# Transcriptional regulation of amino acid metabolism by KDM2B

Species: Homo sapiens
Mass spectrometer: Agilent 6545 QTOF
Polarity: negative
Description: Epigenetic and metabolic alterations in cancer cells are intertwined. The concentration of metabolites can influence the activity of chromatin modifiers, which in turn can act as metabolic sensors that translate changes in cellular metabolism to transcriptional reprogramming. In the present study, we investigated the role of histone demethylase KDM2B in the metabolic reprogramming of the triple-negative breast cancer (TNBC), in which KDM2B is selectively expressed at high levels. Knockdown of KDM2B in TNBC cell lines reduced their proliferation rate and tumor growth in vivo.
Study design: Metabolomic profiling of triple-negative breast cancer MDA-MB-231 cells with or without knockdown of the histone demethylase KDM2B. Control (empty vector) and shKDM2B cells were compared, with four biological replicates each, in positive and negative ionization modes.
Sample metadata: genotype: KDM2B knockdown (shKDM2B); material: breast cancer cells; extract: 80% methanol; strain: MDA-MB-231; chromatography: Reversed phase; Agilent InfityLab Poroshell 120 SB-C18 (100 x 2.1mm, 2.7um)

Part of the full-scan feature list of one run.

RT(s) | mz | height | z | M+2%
141 | 284.0254 | 3.7e4 | - | -
142 | 245.1142 | 3.1e5 | 1 | -
142 | 202.0375 | 5.4e4 | - | -
142 | 290.9293 | 4.7e4 | - | -
142 | 217.0345 | 4.1e4 | - | -
143 | 190.0170 | 2.4e5 | - | -
143 | 231.0983 | 1.1e5 | 1 | -
144 | 309.1094 | 1.4e5 | 1 | -
144 | 171.0264 | 4.0e4 | - | -
145 | 235.0711 | 5.5e4 | - | -
146 | 451.1025 | 1.4e5 | 1 | 3
146 | 321.0490 | 1.4e5 | - | -
146 | 443.0705 | 4.2e4 | 1 | -
146 | 348.0876 | 4.2e4 | - | -
146 | 441.0737 | 1.3e5 | - | -
146 | 198.9355 | 7.3e4 | - | -
146 | 481.0920 | 6.6e4 | 1 | -
146 | 193.8146 | 3.5e4 | - | -
146 | 188.0243 | 3.4e4 | - | -
147 | 399.1091 | 1.1e5 | 1 | -
147 | 201.8015 | 6.4e4 | - | -
147 | 235.9256 | 5.1e4 | - | -
147 | 205.8391 | 3.8e4 | - | -
148 | 161.0446 | 2.0e5 | - | -
148 | 236.0784 | 4.4e4 | - | -
149 | 292.0433 | 7.2e4 | 1 | 10
149 | 689.9962 | 4.3e4 | 1 | -
149 | 198.0738 | 2.3e5 | - | -
149 | 146.0255 | 1.3e5 | - | -
149 | 144.0338 | 9.9e4 | - | -
149 | 162.9852 | 7.9e4 | - | -
149 | 188.0450 | 7.2e4 | - | -
149 | 284.0253 | 5.4e4 | - | -
149 | 180.9721 | 5.4e4 | - | -
149 | 198.9173 | 4.9e4 | - | -
149 | 265.9887 | 4.7e4 | - | -
149 | 248.9601 | 3.8e4 | - | -
149 | 292.9259 | 3.6e4 | - | -
149 | 290.9293 | 3.6e4 | - | -
150 | 190.0011 | 1.8e5 | - | -
150 | 202.0375 | 5.6e4 | - | -
150 | 120.0144 | 5.0e4 | - | -
150 | 361.1066 | 4.1e4 | - | -
151 | 231.1349 | 2.8e5 | 1 | -
151 | 190.9975 | 2.6e5 | - | -
151 | 147.0096 | 1.3e5 | - | -
151 | 295.0424 | 9.8e4 | 1 | 9
151 | 219.0270 | 9.4e4 | - | -
151 | 203.0338 | 7.3e4 | - | -
151 | 173.0447 | 7.2e4 | - | -
151 | 160.0970 | 7.0e4 | - | -
151 | 217.0345 | 6.3e4 | - | -
151 | 260.0454 | 5.8e4 | - | -
151 | 234.0786 | 3.9e4 | - | -
151 | 283.1641 | 3.5e4 | 1 | -
151 | 244.0972 | 3.5e4 | - | -
151 | 200.0557 | 1.0e5 | - | -
151 | 172.0607 | 8.0e4 | - | -
151 | 156.0826 | 3.5e4 | - | -
152 | 176.0362 | 2.6e5 | - | -
152 | 199.0717 | 1.0e5 | - | -
152 | 174.0445 | 9.8e4 | - | -
152 | 207.0311 | 9.8e4 | - | -
152 | 276.0174 | 9.3e4 | - | -
152 | 433.1945 | 3.9e4 | 1 | -
153 | 251.1039 | 4.0e4 | - | -
154 | 453.0763 | 8.0e4 | 1 | 12
155 | 360.1419 | 5.2e4 | - | -
157 | 305.0453 | 2.0e5 | - | -
157 | 464.0989 | 1.5e5 | 1 | 3
157 | 174.0080 | 6.3e4 | - | -
157 | 188.0242 | 3.6e4 | - | -
157 | 237.0879 | 5.3e4 | - | -
158 | 252.0872 | 4.6e4 | - | -
159 | 133.0494 | 2.3e5 | - | -
159 | 158.0132 | 1.1e5 | - | -
160 | 219.0310 | 3.8e4 | - | -
160 | 332.1465 | 3.5e4 | 1 | -
161 | 293.0816 | 1.1e5 | - | -
162 | 364.1192 | 9.2e4 | 1 | -
162 | 263.0438 | 3.9e4 | - | -
162 | 273.0726 | 8.7e4 | 1 | -
162 | 227.0666 | 4.8e4 | - | -
163 | 286.0506 | 1.3e5 | - | -
163 | 178.9995 | 1.1e5 | - | -
163 | 317.0986 | 4.7e4 | 1 | -
164 | 337.0445 | 2.0e5 | 1 | -
164 | 129.0544 | 1.2e5 | - | -
165 | 400.0789 | 2.3e5 | 1 | 4
165 | 190.0008 | 1.0e5 | - | -
165 | 436.0563 | 4.4e4 | 1 | 36
166 | 259.1301 | 3.2e5 | 1 | -
166 | 464.0990 | 1.7e5 | 1 | 4
167 | 479.0911 | 4.5e4 | 1 | -
169 | 174.0445 | 6.7e4 | - | -
169 | 235.0718 | 6.5e4 | - | -
170 | 226.8841 | 1.3e5 | - | -
170 | 359.1569 | 4.3e4 | - | -
170 | 262.8615 | 3.9e4 | - | -
170 | 264.8583 | 3.6e4 | - | -
